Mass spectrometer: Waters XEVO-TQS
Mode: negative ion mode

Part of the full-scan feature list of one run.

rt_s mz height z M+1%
21 498.247 1.4e6 - -
24 157.231 1.0e6 - -
32 217.411 1.7e6 - -
37 116.512 1.3e6 - -
42 157.167 1.5e6 - -
50 268.946 1.3e6 - -
53 119.073 1.6e6 - -
55 200.958 1.7e6 - -
55 59.402 1.6e6 - -
55 451.774 1.5e6 - -
55 171.316 1.2e6 - -
58 92.567 1.4e6 - -
58 265.425 1.4e6 - -
58 232.711 1.3e6 - -
61 499.207 1.4e6 - -
63 160.880 1.5e6 - -
63 136.168 1.1e6 - -
63 201.342 9.3e5 - -
66 241.098 1.4e6 - -
66 156.655 1.4e6 - -
69 115.232 1.4e6 - -
69 267.346 1.3e6 - -
69 119.009 1.1e6 - -
69 125.540 1.0e6 - -
69 367.083 1.0e6 - -
71 92.631 1.6e6 - -
71 227.142 1.6e6 - -
71 120.738 1.5e6 - -
71 256.462 1.2e6 - -
71 240.970 9.6e5 - -
71 89.302 9.2e5 - -
74 498.311 1.6e6 - -
74 123.875 1.6e6 - -
74 135.655 1.6e6 - -
74 265.361 1.4e6 - -
76 240.714 1.5e6 - -
76 88.662 1.4e6 - -
76 95.000 1.1e6 - -
79 266.577 1.5e6 - -
79 124.131 1.5e6 - -
